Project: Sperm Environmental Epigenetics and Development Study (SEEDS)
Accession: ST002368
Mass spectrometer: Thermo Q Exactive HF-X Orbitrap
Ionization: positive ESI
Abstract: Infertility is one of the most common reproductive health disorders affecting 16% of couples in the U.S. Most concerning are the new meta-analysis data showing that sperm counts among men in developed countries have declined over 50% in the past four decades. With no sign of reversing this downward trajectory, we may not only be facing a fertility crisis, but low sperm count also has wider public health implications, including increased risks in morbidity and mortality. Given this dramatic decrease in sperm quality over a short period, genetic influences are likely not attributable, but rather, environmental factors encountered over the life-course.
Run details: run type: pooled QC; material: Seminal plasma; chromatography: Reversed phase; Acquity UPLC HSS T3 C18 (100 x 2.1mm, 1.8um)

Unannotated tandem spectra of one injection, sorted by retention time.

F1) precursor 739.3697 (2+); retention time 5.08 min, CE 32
{"mz": [110.0719, 129.1028, 130.0497, 142.1206, 147.0762, 157.0971, 187.1445, 215.1406, 396.2020, 507.6790, 577.7960, 667.9897, 668.3214, 668.6564, 739.3588, 942.4587, 1001.4680, 1001.9777, 1002.4494], "RelativeIntensity": [32, 20, 9, 6, 16, 9, 69, 13, 7, 6, 7, 87, 100, 38, 94, 9, 40, 44, 13]}

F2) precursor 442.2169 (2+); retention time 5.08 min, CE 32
{"mz": [70.0653, 72.0809, 110.0714, 112.0870, 115.0867, 156.0769, 169.0973, 187.1078, 215.1028, 239.1510, 241.1309, 249.0970, 267.1078, 285.1185, 312.1663, 335.1693, 335.6707, 357.2215, 392.6836, 419.2151, 433.2111, 442.2171, 486.2683, 514.2617, 532.2732, 669.3339, 728.3538, 784.3586], "RelativeIntensity": [3, 59, 53, 4, 3, 47, 3, 10, 7, 9, 4, 3, 5, 3, 5, 64, 15, 3, 5, 5, 4, 100, 7, 7, 4, 4, 5, 4]}

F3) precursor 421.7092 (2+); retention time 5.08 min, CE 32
{"mz": [70.0652, 84.0445, 87.0553, 88.0393, 112.0871, 129.0659, 136.0756, 165.0548, 182.0814, 184.0723, 195.0767, 212.0651, 212.1037, 229.0949, 229.1540, 240.0982, 247.1060, 293.1146, 347.6476, 396.1700, 404.6849, 413.1936, 499.2975, 500.2107, 580.2122, 597.2383, 614.2768, 615.2789], "RelativeIntensity": [100, 20, 27, 12, 5, 27, 18, 13, 33, 8, 7, 5, 11, 5, 35, 24, 5, 6, 5, 5, 5, 6, 5, 5, 7, 11, 23, 6]}

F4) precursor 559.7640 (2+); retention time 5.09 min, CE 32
{"mz": [110.0714, 127.0862, 141.1023, 156.0771, 169.0970, 178.0595, 186.1240, 214.1191, 239.1498, 307.1013, 362.1885, 378.2114, 426.7130, 450.1959, 468.2271, 482.2309, 482.7225, 483.2272, 491.2338, 491.7362, 532.2711, 537.2350, 550.7542, 551.2507, 551.7571, 559.7639, 669.3324, 959.4863], "RelativeIntensity": [10, 1, 3, 4, 2, 2, 10, 3, 2, 1, 1, 2, 3, 5, 2, 3, 4, 1, 35, 15, 3, 1, 1, 5, 2, 100, 2, 2]}

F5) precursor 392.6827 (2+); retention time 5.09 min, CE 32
{"mz": [70.0652, 72.0809, 88.0394, 102.0549, 110.0714, 112.0869, 115.0863, 127.0865, 156.0770, 187.1078, 239.1509, 241.1288, 249.0965, 267.1091, 312.1669, 335.1693, 335.6716, 369.6789, 370.1777, 371.2044, 383.6785, 384.1700, 392.6827, 486.2650, 500.2489, 514.2657, 601.2920, 629.2886], "RelativeIntensity": [5, 12, 4, 4, 76, 5, 4, 3, 46, 20, 6, 5, 4, 5, 4, 33, 9, 7, 3, 4, 5, 4, 100, 5, 3, 3, 4, 6]}

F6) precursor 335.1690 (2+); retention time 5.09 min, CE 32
{"mz": [70.0652, 72.0808, 84.0447, 102.0549, 110.0714, 111.0750, 112.0873, 115.0863, 142.0974, 156.0769, 157.0794, 185.1033, 221.1047, 239.1504, 241.1298, 249.0981, 256.1761, 267.1078, 312.1668, 312.6691, 326.1650, 326.6602, 335.1702, 357.2249, 385.2200, 486.2678, 514.2619, 532.2759], "RelativeIntensity": [4, 25, 3, 5, 74, 3, 5, 3, 3, 43, 2, 2, 2, 17, 6, 3, 6, 4, 15, 5, 6, 5, 100, 5, 6, 10, 10, 2]}

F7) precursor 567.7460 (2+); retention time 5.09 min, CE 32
{"mz": [110.0714, 156.0769, 186.1238, 214.1180, 239.1503, 331.6460, 340.1587, 340.6569, 351.1352, 352.6557, 361.1691, 361.6702, 394.1820, 396.1502, 425.6899, 490.2128, 490.7097, 499.2164, 499.7184, 537.2377, 545.7786, 546.2844, 550.2369, 558.7483, 559.2372, 559.7356, 567.7466, 679.3088], "RelativeIntensity": [22, 8, 7, 4, 3, 6, 17, 4, 4, 3, 16, 5, 3, 4, 3, 7, 4, 15, 7, 3, 12, 5, 3, 11, 14, 6, 100, 3]}

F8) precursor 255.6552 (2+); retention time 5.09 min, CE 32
{"mz": [70.0652, 72.0812, 83.0603, 84.0443, 86.0966, 101.0712, 110.0713, 112.0509, 129.0654, 133.3298, 141.0663, 156.0769, 157.0792, 191.6265, 196.1450, 196.9184, 197.1282, 223.0648, 223.1560, 223.6469, 224.1380, 225.0419, 239.1532, 241.0396, 246.6499, 247.1476, 251.1493, 269.1619], "RelativeIntensity": [3, 4, 9, 28, 55, 5, 59, 3, 3, 3, 5, 100, 4, 6, 17, 6, 41, 4, 3, 7, 15, 5, 6, 3, 48, 16, 12, 32]}

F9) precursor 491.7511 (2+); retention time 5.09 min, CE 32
{"mz": [70.0651, 72.0809, 110.0714, 156.0770, 171.1492, 187.1077, 199.1442, 215.1031, 239.1516, 241.1298, 249.0967, 267.1076, 285.1181, 314.1725, 335.1694, 392.6815, 442.2173, 442.7214, 486.2620, 491.7514, 514.2662, 532.2731, 647.2986, 669.3312, 670.3326, 784.3609, 785.3594, 827.4302], "RelativeIntensity": [3, 79, 29, 33, 40, 7, 11, 4, 7, 4, 3, 4, 3, 5, 14, 6, 9, 3, 4, 100, 4, 6, 5, 12, 3, 22, 6, 5]}

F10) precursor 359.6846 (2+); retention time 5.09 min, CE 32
{"mz": [55.0548, 72.0809, 84.0445, 86.0964, 88.0389, 99.0915, 101.0713, 102.0552, 110.0715, 112.0869, 127.0871, 130.0500, 141.1021, 148.0605, 152.0714, 156.0771, 168.1128, 169.0969, 185.1645, 187.1076, 239.1495, 251.1387, 331.5001, 335.1700, 354.8335, 392.6825, 442.2159, 486.2669], "RelativeIntensity": [13, 100, 42, 18, 9, 10, 15, 39, 97, 10, 23, 24, 9, 40, 20, 55, 12, 9, 11, 16, 10, 17, 17, 84, 41, 62, 24, 11]}

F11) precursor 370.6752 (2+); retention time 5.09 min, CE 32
{"mz": [55.0546, 72.0810, 84.0444, 86.0965, 102.0549, 110.0720, 129.1023, 148.0605, 151.4285, 156.0763, 185.1648, 186.1239, 213.1603, 215.8304, 228.0798, 240.1513, 282.7249, 302.7940, 341.5305, 370.6778, 399.1393, 400.1409, 449.2202, 510.1683, 528.1895, 529.1887, 641.2725, 642.2643], "RelativeIntensity": [9, 100, 10, 33, 5, 21, 7, 6, 5, 9, 40, 5, 12, 5, 5, 5, 5, 5, 7, 17, 9, 6, 9, 5, 31, 5, 26, 5]}

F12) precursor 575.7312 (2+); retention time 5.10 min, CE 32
{"mz": [84.0446, 84.0808, 110.0715, 112.0876, 127.0867, 129.1016, 130.0500, 136.0757, 141.1022, 147.0763, 156.0768, 169.0963, 186.1238, 214.1191, 223.1191, 295.0482, 369.1540, 410.1506, 455.1988, 482.1375, 523.7291, 524.2160, 553.2340, 553.7355, 566.7206, 567.2158, 575.7319, 937.3467], "RelativeIntensity": [16, 16, 75, 19, 12, 13, 11, 11, 18, 10, 35, 17, 72, 28, 9, 10, 11, 9, 12, 9, 25, 14, 29, 16, 17, 14, 100, 12]}

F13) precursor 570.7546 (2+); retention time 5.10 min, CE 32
{"mz": [84.0442, 84.0803, 86.0963, 110.0714, 129.1028, 136.0749, 178.0589, 186.1241, 201.1245, 241.1306, 278.1599, 307.1009, 352.1977, 378.2105, 433.1977, 450.1970, 493.2245, 493.7189, 502.2266, 502.7272, 560.7556, 561.2399, 561.7529, 562.2486, 562.7513, 570.7551, 663.3377, 705.3701], "RelativeIntensity": [5, 4, 7, 24, 5, 6, 9, 4, 9, 3, 3, 3, 4, 4, 6, 8, 6, 5, 18, 9, 4, 3, 9, 12, 3, 100, 5, 5]}

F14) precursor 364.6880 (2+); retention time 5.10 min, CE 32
{"mz": [70.0289, 70.0653, 71.0689, 85.8247, 86.0967, 87.0558, 88.0392, 99.9512, 112.0877, 129.1043, 138.3111, 160.0654, 217.2012, 229.1549, 358.1785, 386.1781, 466.1744, 483.1926, 500.2245, 501.2162], "RelativeIntensity": [3, 100, 3, 4, 5, 13, 11, 4, 6, 4, 3, 3, 4, 22, 4, 8, 5, 11, 30, 6]}

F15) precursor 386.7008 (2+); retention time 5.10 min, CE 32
{"mz": [69.2681, 70.0654, 72.0807, 84.0449, 84.0810, 86.0968, 102.0554, 110.0719, 127.0870, 129.1022, 148.0622, 156.0769, 175.1252, 186.1240, 227.1397, 308.1648, 364.7094, 365.2108, 395.1397, 520.3164, 520.6173], "RelativeIntensity": [15, 32, 77, 47, 23, 39, 37, 64, 18, 19, 23, 23, 17, 22, 54, 47, 100, 36, 16, 15, 16]}

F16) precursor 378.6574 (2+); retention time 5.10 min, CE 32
{"mz": [55.0544, 70.0650, 72.0809, 84.0441, 87.0550, 100.0754, 102.0549, 110.0714, 120.0810, 127.0874, 141.1023, 156.0767, 169.0963, 186.1244, 214.1173, 221.1021, 291.1328, 335.1443, 340.1585, 344.1444, 344.4821, 361.1685, 372.8305, 373.1627, 411.6566, 461.1869, 466.1819, 499.2127], "RelativeIntensity": [6, 8, 43, 10, 13, 17, 8, 100, 7, 7, 8, 31, 7, 21, 10, 6, 7, 6, 25, 18, 6, 16, 10, 19, 8, 9, 13, 8]}

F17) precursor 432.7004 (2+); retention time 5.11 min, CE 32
{"mz": [70.0653, 72.0811, 86.0966, 87.0556, 88.0392, 110.0715, 112.0866, 129.1014, 156.0768, 187.0706, 201.1241, 204.0979, 212.0661, 229.1577, 251.1367, 294.1169, 326.1663, 344.1450, 366.1027, 367.6428, 376.1596, 376.6570, 419.2120, 424.1888, 424.6880, 432.7001, 499.3000, 842.4006], "RelativeIntensity": [8, 4, 4, 4, 2, 9, 2, 1, 2, 3, 8, 4, 2, 2, 2, 2, 2, 2, 4, 2, 12, 4, 2, 7, 2, 100, 4, 2]}

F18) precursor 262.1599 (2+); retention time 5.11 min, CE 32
{"mz": [70.0651, 84.0809, 84.9595, 87.1000, 128.0707, 132.1025, 157.0985, 173.0811, 174.9000, 188.0707, 189.6305, 190.1230, 198.6359, 199.1286, 199.6277, 207.6416, 208.1429, 212.6314, 221.6395, 222.1413, 230.1507, 230.6451, 231.1458, 244.1508, 248.8997, 313.1912, 331.2018, 376.2219], "RelativeIntensity": [6, 100, 6, 5, 10, 6, 7, 7, 9, 7, 18, 7, 30, 31, 5, 52, 15, 5, 41, 8, 17, 40, 9, 9, 11, 6, 15, 14]}

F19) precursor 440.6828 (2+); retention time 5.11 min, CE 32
{"mz": [70.0653, 84.0451, 84.0806, 86.0961, 87.0552, 88.0390, 110.0720, 254.1254, 267.0424, 284.0670, 302.7942, 364.1196, 366.1428, 366.6318, 375.1424, 375.6350, 382.1305, 384.1411, 412.4615, 423.1625, 427.4687, 431.6774, 432.1758, 440.6835, 504.3116, 505.9557, 506.2855, 517.2404], "RelativeIntensity": [13, 13, 8, 10, 10, 7, 18, 16, 7, 8, 6, 17, 5, 9, 8, 6, 6, 13, 5, 8, 6, 31, 25, 100, 6, 5, 5, 5]}

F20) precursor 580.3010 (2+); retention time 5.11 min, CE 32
{"mz": [84.0445, 84.0811, 86.0966, 101.0711, 102.0550, 110.0718, 129.1024, 130.0507, 140.0699, 147.0760, 184.1078, 185.0938, 212.1043, 226.1184, 230.1135, 241.0816, 243.1423, 259.0924, 275.1755, 342.1304, 460.2532, 470.1919, 471.1737, 557.7652, 559.3165, 571.2994, 571.7944, 584.2607], "RelativeIntensity": [53, 35, 29, 29, 42, 57, 100, 33, 29, 41, 23, 21, 19, 42, 18, 18, 23, 27, 24, 17, 47, 18, 27, 27, 25, 76, 46, 18]}

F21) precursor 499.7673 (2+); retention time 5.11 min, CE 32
{"mz": [70.0651, 84.0445, 84.0808, 86.0965, 88.0392, 110.0714, 112.0866, 116.0707, 129.1023, 147.1133, 225.0968, 226.1276, 229.1534, 240.1349, 254.1227, 258.1473, 267.1089, 271.1477, 354.1395, 386.1964, 428.2369, 626.2433, 628.3059, 643.2824, 644.2828, 741.3904, 756.3633, 883.4595], "RelativeIntensity": [32, 24, 33, 100, 10, 55, 13, 62, 41, 10, 25, 11, 9, 10, 17, 10, 10, 21, 11, 11, 10, 9, 20, 52, 14, 10, 18, 10]}

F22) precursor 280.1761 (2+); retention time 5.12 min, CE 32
{"mz": [70.0643, 72.0808, 75.6127, 84.0805, 86.0644, 90.0547, 104.1073, 206.1531, 221.0188, 265.0211, 272.1832, 283.0248, 299.0616, 334.2285, 508.6181], "RelativeIntensity": [7, 17, 7, 10, 8, 10, 11, 12, 17, 11, 11, 13, 100, 9, 9]}

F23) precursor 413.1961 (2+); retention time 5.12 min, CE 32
{"mz": [70.0652, 72.0809, 84.0813, 86.0962, 87.0553, 88.0389, 110.0715, 112.0866, 120.0799, 172.7398, 189.0166, 201.1253, 229.1557, 301.1415, 390.1927, 483.2013, 580.2070, 597.2408], "RelativeIntensity": [100, 6, 6, 11, 14, 11, 14, 5, 4, 5, 5, 5, 16, 16, 4, 7, 6, 11]}

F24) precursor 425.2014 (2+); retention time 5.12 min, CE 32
{"mz": [60.0447, 70.0288, 70.0650, 72.0809, 74.0601, 84.0445, 84.0806, 86.0963, 105.0657, 110.0718, 115.0506, 129.1021, 156.0767, 171.0759, 186.1246, 203.0656, 231.0973, 271.1754, 288.2012, 304.1673, 336.1723, 364.1647, 416.1934, 417.2430, 433.2017, 530.2587, 546.2896, 647.3255], "RelativeIntensity": [100, 14, 17, 18, 23, 24, 20, 30, 27, 55, 14, 24, 16, 18, 12, 39, 12, 14, 17, 15, 15, 25, 27, 48, 14, 13, 60, 26]}

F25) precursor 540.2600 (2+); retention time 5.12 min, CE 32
{"mz": [83.0609, 84.0446, 84.0809, 86.0966, 88.0395, 98.0962, 101.0712, 102.0550, 105.0657, 110.0716, 126.0551, 129.1021, 136.0753, 156.0778, 181.0615, 199.1456, 201.1236, 216.0981, 496.7448, 503.0094, 529.0187, 529.2646, 529.5217, 550.2972, 641.3390, 641.6702, 641.9985, 642.3408], "RelativeIntensity": [7, 35, 24, 46, 9, 8, 15, 9, 23, 100, 6, 34, 27, 10, 7, 8, 13, 15, 7, 7, 13, 12, 10, 6, 7, 21, 8, 8]}

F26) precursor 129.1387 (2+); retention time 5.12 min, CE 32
{"mz": [58.0649, 60.5954, 68.9970, 74.0964, 83.0687, 84.0445, 84.0809, 84.9595, 86.0601, 95.0087, 96.9374, 97.0044, 101.0591, 112.1123, 113.0188, 115.0146, 127.0351, 129.1386, 132.9590, 133.0252, 147.4512, 217.0401, 224.4776], "RelativeIntensity": [6, 3, 5, 4, 5, 81, 48, 5, 3, 5, 8, 4, 5, 47, 21, 100, 23, 36, 3, 11, 3, 4, 4]}

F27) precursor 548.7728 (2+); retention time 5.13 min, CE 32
{"mz": [84.0438, 84.0811, 86.0964, 110.0716, 127.0870, 129.1023, 136.0760, 141.1022, 156.0770, 169.0976, 186.1242, 187.1090, 214.1195, 215.1046, 219.5671, 237.1234, 239.1523, 267.1098, 442.2166, 532.2726, 540.2492, 548.7716, 593.2803, 669.3397, 714.3818, 784.3612, 883.4213, 884.4148], "RelativeIntensity": [12, 9, 15, 81, 19, 12, 9, 22, 32, 18, 94, 19, 32, 8, 5, 10, 7, 7, 15, 13, 7, 100, 6, 26, 8, 17, 23, 13]}

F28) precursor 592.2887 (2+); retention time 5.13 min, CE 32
{"mz": [83.0600, 84.0444, 84.0808, 86.0965, 87.0552, 101.0709, 102.0548, 110.0716, 129.0665, 129.1023, 141.0657, 141.1024, 147.0771, 156.0770, 186.1240, 195.0791, 201.1242, 214.1196, 225.0982, 524.7394, 553.7687, 554.2755, 583.2817, 702.3092, 702.5736, 702.8128, 722.0283, 722.3344], "RelativeIntensity": [6, 36, 37, 31, 7, 12, 14, 100, 6, 42, 6, 7, 6, 10, 13, 8, 9, 7, 9, 17, 7, 7, 9, 7, 11, 6, 8, 6]}

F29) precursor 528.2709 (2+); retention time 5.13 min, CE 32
{"mz": [84.0446, 84.0806, 86.0969, 101.0709, 102.0540, 110.0716, 129.0650, 129.1021, 130.0499, 136.0764, 143.1188, 147.0769, 156.0773, 195.0866, 197.1279, 215.1384, 226.1156, 310.1416, 502.2348, 525.0662, 525.2529, 574.2867, 575.0314, 575.2813, 599.8150, 600.0502, 600.2894, 742.3541], "RelativeIntensity": [56, 31, 54, 15, 15, 100, 10, 34, 18, 30, 10, 25, 19, 10, 19, 22, 10, 13, 9, 25, 14, 11, 18, 23, 10, 22, 10, 12]}

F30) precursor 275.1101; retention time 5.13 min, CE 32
{"mz": [217.1049, 275.1102], "RelativeIntensity": [6, 100]}

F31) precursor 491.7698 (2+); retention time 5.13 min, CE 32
{"mz": [70.0653, 84.0447, 84.0809, 86.0965, 116.0707, 117.0749, 129.1025, 152.1431, 186.0878, 195.1131, 222.1249, 229.1549, 240.1349, 411.7264, 420.2388, 420.7427, 425.7267, 434.2381, 434.7404, 441.2124, 483.2552, 491.7695, 569.3032, 628.3428, 743.3967, 754.3796, 867.4719, 868.4805], "RelativeIntensity": [18, 4, 23, 14, 100, 3, 43, 4, 4, 5, 5, 8, 11, 5, 17, 8, 6, 11, 4, 3, 3, 43, 3, 3, 3, 6, 17, 6]}

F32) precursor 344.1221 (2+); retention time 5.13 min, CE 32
{"mz": [70.0288, 88.0393, 110.0715, 118.0871, 130.0654, 132.0815, 146.0609, 159.0922, 170.0598, 185.0556, 188.0708, 203.0670, 206.0921, 235.0811, 236.0675, 253.0932, 282.5971, 296.5975, 303.6001, 305.5983, 312.1154, 312.6135, 321.1202, 321.6233, 344.1242, 350.1111, 368.1167, 483.1492], "RelativeIntensity": [10, 94, 100, 10, 99, 10, 11, 64, 21, 18, 66, 9, 14, 13, 9, 47, 20, 13, 13, 28, 16, 11, 49, 9, 11, 13, 24, 14]}

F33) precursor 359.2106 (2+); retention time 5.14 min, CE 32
{"mz": [72.0808, 74.0599, 84.0445, 84.0807, 86.0966, 110.0715, 119.3811, 120.0812, 129.1026, 132.1015, 147.0762, 170.3259, 175.8128, 185.0901, 203.1049, 231.0999, 259.3758, 269.0268, 272.1757, 307.6974, 313.0554, 313.1267, 348.8036], "RelativeIntensity": [25, 16, 20, 16, 19, 12, 8, 21, 27, 10, 21, 8, 7, 8, 9, 10, 8, 16, 8, 12, 100, 11, 8]}

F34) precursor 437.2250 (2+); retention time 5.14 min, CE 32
{"mz": [70.0654, 84.0444, 86.0965, 102.0550, 112.0874, 115.0875, 128.0711, 166.1136, 175.1192, 185.0928, 213.0858, 222.6563, 230.6360, 287.1767, 287.6799, 328.1624, 336.6742, 337.1765, 351.6971, 358.6904, 384.7065, 393.2167, 393.7186, 415.2297, 415.7314, 437.2290, 443.2397, 556.3195], "RelativeIntensity": [8, 12, 6, 6, 5, 4, 6, 5, 5, 19, 5, 8, 4, 13, 2, 3, 38, 11, 6, 8, 5, 100, 28, 53, 18, 4, 3, 5]}

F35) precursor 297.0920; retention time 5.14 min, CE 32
{"mz": [62.9818, 73.0470, 91.0573, 107.0085, 121.0234, 165.0497, 193.0458, 195.0600, 209.0775, 225.0432, 229.1035, 248.9906, 257.1005, 265.0196, 266.9951, 281.0515, 281.1231, 282.9579, 283.0306, 285.0498, 297.0939], "RelativeIntensity": [1, 2, 1, 1, 1, 2, 1, 2, 1, 2, 3, 1, 1, 4, 4, 10, 1, 1, 13, 1, 100]}

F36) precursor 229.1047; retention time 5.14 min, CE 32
{"mz": [70.0653, 86.0965, 116.0707], "RelativeIntensity": [7, 46, 100]}

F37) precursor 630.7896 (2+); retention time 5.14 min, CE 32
{"mz": [101.0709, 105.0660, 106.0499, 110.0717, 126.0557, 129.1019, 138.0560, 144.0660, 175.0717, 186.0771, 193.0826, 197.1292, 198.0876, 201.1242, 204.0868, 216.0997, 227.0671, 284.0886, 337.1505, 355.1615, 383.1599, 584.6050, 584.9294, 626.3259, 754.3544, 853.4113, 876.3819, 876.8690], "RelativeIntensity": [49, 26, 22, 100, 29, 74, 22, 20, 22, 16, 43, 16, 19, 51, 17, 31, 26, 19, 20, 27, 20, 26, 19, 23, 16, 23, 28, 29]}

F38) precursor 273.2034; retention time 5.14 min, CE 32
{"mz": [60.0559, 83.0200, 171.9086, 202.9117, 216.2168, 218.8684, 220.8847, 230.9076, 240.8894, 258.9015], "RelativeIntensity": [16, 10, 10, 75, 12, 15, 13, 31, 14, 100]}

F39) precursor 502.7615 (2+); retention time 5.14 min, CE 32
{"mz": [70.0652, 72.0807, 84.0443, 84.0809, 86.0964, 110.0715, 116.0707, 129.1024, 130.0501, 136.0755, 147.0765, 185.1645, 229.1552, 240.1354, 431.2291, 431.7305, 436.2167, 445.2316, 445.7263, 452.2223, 502.7607, 650.3227, 665.3373, 748.3657, 765.3799, 776.3751, 861.4456, 889.4617], "RelativeIntensity": [12, 4, 8, 11, 19, 17, 37, 25, 4, 3, 5, 3, 3, 3, 15, 3, 4, 17, 5, 3, 100, 3, 3, 4, 3, 4, 9, 4]}

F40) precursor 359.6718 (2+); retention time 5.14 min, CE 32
{"mz": [62.1164, 69.5111, 72.0810, 84.0441, 84.0808, 86.0964, 95.8096, 110.0718, 120.0808, 129.1020, 133.3056, 147.0769, 203.1013, 269.0300, 269.7766, 313.0571, 314.0655, 351.1873, 474.1127], "RelativeIntensity": [9, 8, 13, 19, 16, 17, 9, 12, 28, 25, 8, 16, 14, 23, 11, 100, 11, 11, 9]}

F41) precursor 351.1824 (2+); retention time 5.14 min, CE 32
{"mz": [70.0658, 80.8047, 84.0451, 86.0967, 110.0713, 115.0874, 216.1684, 218.8681, 294.6411, 295.1461, 336.9322, 351.1852, 619.1703], "RelativeIntensity": [12, 5, 9, 10, 7, 7, 6, 7, 50, 11, 8, 100, 6]}

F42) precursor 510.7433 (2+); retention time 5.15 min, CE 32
{"mz": [84.0445, 84.0809, 86.0965, 87.0553, 88.0393, 101.0711, 110.0716, 129.1022, 136.0882, 164.0830, 263.1514, 396.6668, 397.1717, 405.6742, 430.2097, 439.2154, 439.7181, 453.2086, 453.7159, 462.2173, 462.7191, 467.2243, 499.5809, 501.7360, 502.2397, 510.7441, 645.3469, 714.3647], "RelativeIntensity": [8, 11, 4, 5, 5, 4, 12, 12, 5, 8, 3, 10, 5, 7, 5, 12, 5, 7, 3, 16, 4, 6, 6, 9, 5, 100, 9, 5]}

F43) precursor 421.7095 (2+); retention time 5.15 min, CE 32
{"mz": [70.0653, 77.4587, 84.0445, 84.0811, 86.0965, 87.0557, 88.0394, 102.0557, 108.2272, 110.0718, 113.0724, 116.0718, 129.1033, 209.0944, 213.1252, 224.0959, 229.1539, 231.1137, 341.1193, 399.2330, 399.7343, 442.2761, 614.2862, 615.3112], "RelativeIntensity": [100, 7, 19, 19, 17, 26, 16, 7, 8, 30, 7, 12, 19, 9, 25, 8, 34, 8, 36, 38, 16, 8, 21, 8]}

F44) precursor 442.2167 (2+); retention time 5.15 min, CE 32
{"mz": [72.0808, 84.0810, 86.0966, 88.0397, 101.0713, 110.0714, 129.1024, 141.1027, 156.0778, 159.0768, 183.1144, 185.1673, 201.1235, 201.1632, 202.1274, 212.1032, 213.0889, 230.1144, 251.1526, 335.1728, 335.6750, 442.2152, 473.9345, 474.2766, 512.2833, 512.6179, 512.9500, 640.3562], "RelativeIntensity": [30, 28, 65, 14, 13, 100, 29, 12, 23, 10, 9, 7, 85, 7, 8, 7, 12, 10, 8, 23, 7, 50, 7, 9, 27, 33, 9, 8]}

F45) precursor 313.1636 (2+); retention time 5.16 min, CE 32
{"mz": [51.1866, 60.0447, 70.0291, 83.9504, 84.0809, 86.0965, 91.0544, 110.0717, 119.0482, 129.1033, 136.0758, 137.0803, 149.0244, 165.0553, 182.0788, 198.1252, 226.1200, 244.1294, 265.0216, 266.9994, 281.0514, 282.0516, 283.0315, 297.0470, 299.0616, 300.0615, 409.9815, 510.2961], "RelativeIntensity": [3, 4, 10, 3, 7, 11, 22, 5, 3, 18, 20, 3, 11, 9, 12, 3, 3, 5, 5, 4, 28, 8, 10, 6, 100, 27, 3, 5]}

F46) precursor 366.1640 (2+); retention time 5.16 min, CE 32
{"mz": [55.0548, 70.0654, 72.0809, 84.0444, 86.0969, 98.0966, 102.0551, 110.0728, 112.0866, 127.0873, 130.0502, 148.0609, 154.0504, 156.0779, 186.1233, 207.1127, 235.1083, 241.1322, 259.0930, 267.0584, 271.1299, 335.1675, 354.8335, 392.6835, 415.1983, 433.2043, 442.2190, 542.2603], "RelativeIntensity": [13, 34, 100, 76, 12, 13, 43, 38, 26, 16, 26, 24, 85, 25, 27, 17, 31, 13, 13, 13, 13, 34, 14, 18, 19, 83, 21, 29]}

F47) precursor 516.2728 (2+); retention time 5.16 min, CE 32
{"mz": [72.0808, 84.0444, 84.0808, 86.0965, 101.0706, 102.0550, 129.1024, 130.0863, 140.0705, 147.1128, 184.1084, 185.0919, 212.1026, 213.0855, 226.1188, 241.0818, 244.1290, 259.0925, 261.1556, 332.1922, 431.2620, 470.1876, 471.1727, 507.2671, 507.7670, 516.2654, 544.3465, 583.2775], "RelativeIntensity": [16, 29, 26, 19, 14, 38, 59, 14, 29, 24, 17, 17, 17, 15, 20, 17, 11, 17, 23, 46, 27, 12, 19, 100, 50, 12, 15, 12]}

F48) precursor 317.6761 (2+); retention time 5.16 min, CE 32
{"mz": [60.0407, 84.0444, 88.9257, 110.0714, 126.9488, 130.0497, 153.0410, 156.0781, 159.0767, 194.6203, 203.6281, 245.1467, 294.6717, 295.1753, 299.1017, 317.6761, 350.2337], "RelativeIntensity": [7, 18, 6, 26, 7, 32, 35, 20, 10, 9, 10, 9, 45, 15, 8, 100, 8]}

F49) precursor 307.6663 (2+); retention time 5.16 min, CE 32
{"mz": [70.0652, 71.0687, 86.0962, 88.0392, 219.6089, 228.1222, 229.1547, 243.1545, 255.1080, 271.1500, 272.1354, 276.1524, 299.1480, 341.1545, 358.1831, 359.1862, 369.1569, 386.1784, 386.2935, 387.1821, 510.2711], "RelativeIntensity": [100, 3, 5, 11, 8, 4, 12, 2, 17, 3, 19, 2, 4, 5, 9, 2, 2, 66, 3, 12, 3]}

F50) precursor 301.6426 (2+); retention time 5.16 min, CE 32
{"mz": [70.0654, 72.0814, 81.0703, 84.0444, 85.0283, 102.0552, 112.0871, 123.0805, 126.0570, 148.0620, 154.0504, 158.1193, 162.0567, 175.1214, 207.1130, 223.3628, 225.1158, 235.1088, 260.6279, 274.6271, 283.0508, 285.0300, 304.1599, 401.9892, 413.2174, 518.6601], "RelativeIntensity": [38, 28, 15, 84, 100, 25, 19, 17, 16, 16, 57, 20, 15, 16, 24, 15, 31, 18, 23, 21, 44, 19, 63, 13, 41, 13]}

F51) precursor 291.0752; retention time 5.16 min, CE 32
{"mz": [115.0075, 133.0186, 159.0346, 177.0443, 189.0471, 202.8746, 203.0616, 218.8681, 220.8852, 221.0695, 247.0858, 259.1148, 291.0765], "RelativeIntensity": [12, 19, 6, 24, 10, 9, 12, 37, 8, 27, 15, 100, 70]}
